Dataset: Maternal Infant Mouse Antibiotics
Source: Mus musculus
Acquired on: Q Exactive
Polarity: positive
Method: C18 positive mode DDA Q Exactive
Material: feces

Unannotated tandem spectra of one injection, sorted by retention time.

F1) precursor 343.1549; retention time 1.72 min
70.066 100
86.097 49
105.034 672
106.037 36
116.071 33
163.076 999
164.079 94

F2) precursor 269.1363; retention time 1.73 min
67.055 52
70.066 62
81.070 65
86.060 50
107.086 102
109.065 74
112.076 65
123.081 72
125.096 60
126.055 90
135.117 123
149.060 126
153.128 135
212.081 53
238.071 66
269.136 999

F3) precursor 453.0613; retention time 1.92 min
70.066 34
86.097 47
220.028 64
230.043 307
231.046 40
238.039 145
246.006 85
246.017 50
256.050 54
264.018 999
265.022 115
282.029 570
283.032 56
453.062 175

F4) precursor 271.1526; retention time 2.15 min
67.055 72
70.066 94
71.050 92
72.081 72
79.055 79
81.070 166
82.065 90
84.960 54
87.044 50
93.070 108
95.086 58
99.044 68
99.080 57
105.070 130
107.086 74
109.065 66
117.070 61
121.065 82
123.081 71
125.097 70
126.055 113
131.086 75
133.065 104
135.081 98
147.118 51
149.060 51
192.138 84
192.911 89
193.123 51
219.139 74
225.124 51
226.108 53
235.133 70
248.901 74
253.155 82
271.152 999

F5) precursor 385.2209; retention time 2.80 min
124.076 154
180.102 999
181.105 110
303.171 229
304.174 49

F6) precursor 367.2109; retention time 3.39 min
69.070 64
70.066 46
81.070 123
93.070 101
95.086 124
105.070 81
107.086 136
109.065 63
119.086 82
121.101 111
123.081 98
123.117 76
126.022 48
133.101 55
135.117 54
137.096 67
139.112 67
144.081 46
145.101 54
147.117 49
149.060 50
149.096 57
151.076 110
159.117 45
161.096 49
173.133 41
175.087 55
175.112 55
175.149 44
180.102 58
277.099 48
323.139 40
333.206 57
349.200 43
351.216 54
367.210 999

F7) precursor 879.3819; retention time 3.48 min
72.081 40
145.029 252
177.055 999
178.058 99
248.129 53
291.066 56
323.092 237
324.095 34
439.187 55

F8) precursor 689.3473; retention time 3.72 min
116.071 46
120.081 30
126.022 679
146.060 999
147.064 69
159.117 30
161.133 37
174.055 483
175.058 47
192.066 983
193.069 97
287.161 94
337.254 41
462.268 33

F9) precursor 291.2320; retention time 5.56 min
55.055 175
57.070 113
67.055 324
69.070 161
79.054 201
81.070 502
83.086 141
89.060 74
91.892 202
93.070 432
95.086 430
97.065 92
105.070 139
107.086 319
109.101 289
119.086 171
121.101 285
123.117 144
131.086 68
133.101 172
135.117 241
147.117 116
149.097 91
149.133 191
159.117 88
161.133 97
163.148 82
173.133 71
175.149 125
189.127 83
195.899 70
217.196 143
241.196 74
259.206 143
283.999 67
291.231 999

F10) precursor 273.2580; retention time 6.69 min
51.947 360
70.066 478
80.101 428
88.076 563
91.891 838
92.085 453
95.086 938
96.978 354
109.101 925
121.101 999
123.081 459
126.147 430
133.102 510
135.117 447
149.133 904
163.149 511
177.164 536
181.138 438
254.248 565
257.763 460

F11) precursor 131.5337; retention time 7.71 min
62.930 41
78.999 46
85.076 166
88.004 999
89.002 392
97.010 387
98.007 159
100.014 39
115.964 336
116.972 50
117.960 138
121.966 52

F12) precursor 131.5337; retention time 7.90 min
62.930 33
78.999 41
85.076 129
88.004 999
89.002 401
97.010 371
98.007 147
100.014 48
115.964 351
116.972 39
117.960 153

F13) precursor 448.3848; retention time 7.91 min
136.088 70
164.084 516
165.091 999
166.094 97
205.123 129
430.381 509
431.384 154

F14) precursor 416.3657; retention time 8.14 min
89.060 30
122.073 31
150.068 239
151.076 999
152.078 86
152.084 75
164.083 30
177.091 84
191.107 247
192.110 47
205.122 48
416.365 307

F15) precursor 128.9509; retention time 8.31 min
77.999 154
86.007 69
87.004 999
88.953 54
96.009 73
98.014 42
111.969 54
112.967 137
113.964 745
